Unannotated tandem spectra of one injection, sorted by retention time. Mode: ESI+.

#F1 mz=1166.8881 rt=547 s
high, >30%: 808.5836 809.5829
mid, 5-30%: 146.9822 184.0732 625.5144 626.5145 749.5092 750.5172 782.5705 810.5865
low, <5%: 603.5323

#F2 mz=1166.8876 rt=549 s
high, >30%: 184.0730 808.5848 809.5867
mid, 5-30%: 86.0957 146.9816 185.0766 625.5202 626.5266 749.5219 750.5047 757.5497 760.5834 766.5786 782.5640 783.5700 786.6013 787.5944 810.5923

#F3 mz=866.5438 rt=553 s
high, >30%: 146.9807 749.5113 808.5820 809.5846
mid, 5-30%: 207.9967 603.5323 625.5125 626.5219 750.5112 750.5732 782.5719 810.5953 866.5433
low, <5%: 605.5446

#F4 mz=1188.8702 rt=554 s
high, >30%: 184.0731 808.5809 809.5847
mid, 5-30%: 86.0974 146.9818 625.5142 626.5204 723.4912 749.5101 750.5193 782.5650 783.5701 786.6006 787.6114 810.5914 811.5939
low, <5%: 603.5447 784.5743

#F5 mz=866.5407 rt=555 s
high, >30%: 146.9815 749.5102 808.5836 809.5907
mid, 5-30%: 86.0963 164.9884 184.0739 603.5340 605.5563 625.5206 626.5212 750.5120 810.5859 866.5386

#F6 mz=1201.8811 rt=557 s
high, >30%: 808.5835 809.5887
mid, 5-30%: 146.9805 184.0717 603.5343 625.5142 626.5227 749.5074 750.5140 782.5686 810.5927 811.5889
low, <5%: 751.5275 783.5741 786.6060 787.5927 816.5945

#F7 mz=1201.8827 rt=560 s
high, >30%: 808.5823 809.5866
mid, 5-30%: 146.9797 184.0746 625.5168 626.5210 749.5147 750.5060 782.5734 810.5915
low, <5%: 603.5395 723.4844 751.5181 786.5898

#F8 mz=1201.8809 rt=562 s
high, >30%: 808.5815 809.5874
mid, 5-30%: 146.9809 184.0732 604.5434 625.5189 626.5220 749.5074 750.5106 810.5900
low, <5%: 164.9917 603.5335 751.5138 782.5765 783.5736 786.5882

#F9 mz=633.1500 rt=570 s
high, >30%: 633.1497
low, <5%: 223.0655 226.0506 287.0091 299.0671 300.0613 301.0601 355.0688 356.0779 357.0704 358.0656

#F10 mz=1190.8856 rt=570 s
high, >30%: 184.0727 786.6021 808.5842 809.5914
mid, 5-30%: 146.9809 603.5295 625.5186 723.4777 749.5081 750.5114 782.5662 783.5762 787.6077 810.5901
low, <5%: 185.0726 599.4921 626.5144 788.6105

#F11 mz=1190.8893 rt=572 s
high, >30%: 184.0729 786.5998 808.5832 809.5837
mid, 5-30%: 146.9806 185.0784 625.5141 723.4836 749.5086 750.5159 751.5222 782.5682 783.5771 787.6052 808.6885 810.5908
low, <5%: 788.6104 811.5906

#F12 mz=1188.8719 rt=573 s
high, >30%: 184.0722 808.5809 809.5858
mid, 5-30%: 146.9805 603.5314 625.5137 723.5016 749.5125 750.5030 782.5663 783.5742 786.5977 787.6094 810.5809
low, <5%: 185.0756 599.5126 626.5183 788.5955

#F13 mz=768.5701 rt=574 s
high, >30%: 184.0733
mid, 5-30%: 146.9780 185.0750 584.5330 627.5323 628.5350 707.4949 708.5255 766.5681 768.5717
low, <5%: 86.0988 186.0744 341.3041

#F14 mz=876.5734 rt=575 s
high, >30%: 146.9815 749.5062 808.5825 809.5868
mid, 5-30%: 603.5362 625.5135 626.5162 750.5146 810.5875
low, <5%: 86.0969 604.5388 876.5748

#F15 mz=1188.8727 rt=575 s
high, >30%: 184.0737 749.5101 786.6007 808.5829 809.5857
mid, 5-30%: 146.9813 185.0765 625.5239 626.5197 750.5270 782.5653 783.5720 787.6048 788.6014 810.5911
low, <5%: 724.5021

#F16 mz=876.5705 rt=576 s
high, >30%: 146.9811 749.5127 808.5840 809.5850
mid, 5-30%: 603.5386 625.5177 626.5273 627.5147 750.5158 810.5898
low, <5%: 86.0950 604.5544 751.5204 808.4802

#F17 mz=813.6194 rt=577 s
high, >30%: 146.9816 184.0726 810.5907
mid, 5-30%: 185.0766 207.9971 604.5374 605.5388 625.5140 626.5204 627.5242 750.5117 751.5153 757.5162 809.5842 811.5917
low, <5%: 147.9854 628.5311 752.5137

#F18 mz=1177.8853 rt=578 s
high, >30%: 184.0724 749.5076 808.5795 809.5885
mid, 5-30%: 146.9783 599.5062 625.5196 626.5159 723.5005 750.5056 753.5777 756.5552 767.6112 782.5684 783.5663 786.6031 787.5927 810.5817

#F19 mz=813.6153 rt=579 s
high, >30%: 146.9819 184.0729 810.5893
mid, 5-30%: 185.0773 207.9968 604.5353 605.5443 626.5197 627.5251 750.5136 751.5176 757.5139 809.5859 811.5930
low, <5%: 147.9853 625.5129 752.5134 813.6155

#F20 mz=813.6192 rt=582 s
high, >30%: 146.9809 184.0733 810.5887
mid, 5-30%: 185.0776 207.9970 604.5408 605.5451 626.5231 627.5240 750.5128 751.5167 757.5147 809.5843 811.5908
low, <5%: 86.0965 625.5208 628.5344 752.5187

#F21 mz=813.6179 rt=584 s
high, >30%: 146.9813 184.0727 810.5911
mid, 5-30%: 185.0759 207.9977 604.5388 605.5402 626.5178 627.5228 750.5149 751.5175 757.5143 809.5903 811.5904
low, <5%: 86.0964 625.5121 752.5191

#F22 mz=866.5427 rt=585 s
high, >30%: 146.9811 749.5104 808.5818 809.5917
mid, 5-30%: 86.0964 184.0753 603.5284 625.5205 626.5176 750.5074 810.5828 811.5935 866.5422

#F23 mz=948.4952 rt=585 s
high, >30%: 749.5085 808.5823 809.5852
mid, 5-30%: 146.9805 184.0731 604.5374 625.5212 626.5201 627.5253 750.5121 810.5970
low, <5%: 324.9961 603.5425 751.5499 767.6058 782.5846 808.6771

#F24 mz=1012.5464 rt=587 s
high, >30%: 808.5831 809.5873
mid, 5-30%: 146.9813 625.5220 749.5120 750.5151 751.5008 810.5869 876.5850 877.5688

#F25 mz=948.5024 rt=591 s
high, >30%: 146.9815 808.5833 809.5851 810.5883
mid, 5-30%: 184.0739 625.5165 626.5207 723.4907 749.5054 750.5162 751.5106
low, <5%: 603.5283 604.5414 782.5803 811.5901

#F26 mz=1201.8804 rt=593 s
high, >30%: 808.5835 809.5900
mid, 5-30%: 146.9804 184.0739 625.5172 626.5181 749.5114 750.5156 810.5969
low, <5%: 751.5167 782.5786 786.6002 787.6084 816.5956

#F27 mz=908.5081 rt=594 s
high, >30%: 305.9811 908.5101
mid, 5-30%: 146.9823 306.9747 749.5131 808.5809 809.5883
low, <5%: 283.0198 303.9884 307.9848 603.5345 625.5126 782.5815

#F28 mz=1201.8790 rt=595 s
high, >30%: 808.5823 809.5857
mid, 5-30%: 146.9814 184.0710 625.5156 626.5161 749.5046 750.5150 810.5938
low, <5%: 603.5432 604.5426 751.5141 811.5890

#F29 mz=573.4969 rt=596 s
high, >30%: 573.4974

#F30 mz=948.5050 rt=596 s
high, >30%: 749.5089 808.5826 809.5872
mid, 5-30%: 146.9804 184.0712 603.5451 604.5314 625.5197 626.5234 750.5083 782.5645 783.5668 810.5849 811.5798
low, <5%: 751.5208 786.5880 948.5058

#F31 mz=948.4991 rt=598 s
high, >30%: 808.5841 809.5878
mid, 5-30%: 146.9818 184.0738 603.5396 625.5202 749.5067 750.5136 782.5740 810.5878
low, <5%: 86.0964 626.5110 786.6039 811.5899

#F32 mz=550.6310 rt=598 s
high, >30%: 550.6295
mid, 5-30%: 282.2804
low, <5%: 299.3049

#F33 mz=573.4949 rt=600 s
high, >30%: 573.4967
low, <5%: 184.8905

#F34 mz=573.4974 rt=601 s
high, >30%: 573.4963
low, <5%: 571.4736

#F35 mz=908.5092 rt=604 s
high, >30%: 305.9793 908.5064
mid, 5-30%: 146.9807 283.0195 283.2700 303.9853 306.9802 311.2914 808.5907 809.5873
low, <5%: 104.1061 184.0693 284.2650 625.5142 906.5189

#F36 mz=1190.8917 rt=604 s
high, >30%: 184.0732 786.5987 808.5807 809.5814
mid, 5-30%: 146.9806 185.0758 625.5161 626.5200 749.5104 750.5150 782.5663 783.5845 787.6045 788.6063 810.5858 816.6144

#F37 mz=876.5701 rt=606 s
high, >30%: 146.9816 749.5038 808.5810 809.5840
mid, 5-30%: 603.5402 604.5356 625.5175 626.5214 750.5095 751.5195 810.5905
low, <5%: 811.5989

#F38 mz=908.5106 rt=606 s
high, >30%: 305.9803 908.5087
mid, 5-30%: 283.0177 306.9811 307.9827 808.5860 809.5865
low, <5%: 283.2616 303.9837 603.5414

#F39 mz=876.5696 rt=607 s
high, >30%: 146.9817 808.5822 809.5856
mid, 5-30%: 603.5322 625.5195 626.5201 749.5103 750.5156 810.5845
low, <5%: 604.5326 751.5154

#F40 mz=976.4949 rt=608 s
high, >30%: 808.5830 809.5869
mid, 5-30%: 146.9795 603.5336 625.5161 626.5191 749.5094 750.5088 810.5953
low, <5%: 783.5637

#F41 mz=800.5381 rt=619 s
high, >30%: 184.0728 800.5351
mid, 5-30%: 146.9841 185.0758 195.0017 786.5961 797.6293
low, <5%: 186.0795 226.9538 625.5251 626.5189 749.5195

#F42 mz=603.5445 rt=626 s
high, >30%: 601.5286 603.5402
mid, 5-30%: 284.8160 557.5070

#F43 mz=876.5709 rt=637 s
high, >30%: 808.5821 809.5834
mid, 5-30%: 146.9821 200.9499 603.5377 625.5182 626.5198 749.5158 750.5162 810.5831 873.6045 874.1031 874.6128
low, <5%: 604.5377 818.6031

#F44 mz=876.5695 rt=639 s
high, >30%: 808.5820 809.5904
mid, 5-30%: 146.9814 226.9501 603.5374 625.5242 626.5151 749.5125 750.5123 751.5173 810.5884 816.5864 873.6116 874.1046

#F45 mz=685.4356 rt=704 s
high, >30%: 685.4360
low, <5%: 685.2939

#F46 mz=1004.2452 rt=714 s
high, >30%: 1004.2425
mid, 5-30%: 226.9487 357.0689 429.0921

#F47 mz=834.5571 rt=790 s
high, >30%: 226.9510 362.9277 430.9148 707.4990 766.5739 767.5793
mid, 5-30%: 90.9765 146.9817 158.9629 279.2702 294.9370 498.9051 708.5001 747.4921 748.4953 768.5840
low, <5%: 561.5222 566.8934

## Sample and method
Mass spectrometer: maXis
Run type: blank
Method: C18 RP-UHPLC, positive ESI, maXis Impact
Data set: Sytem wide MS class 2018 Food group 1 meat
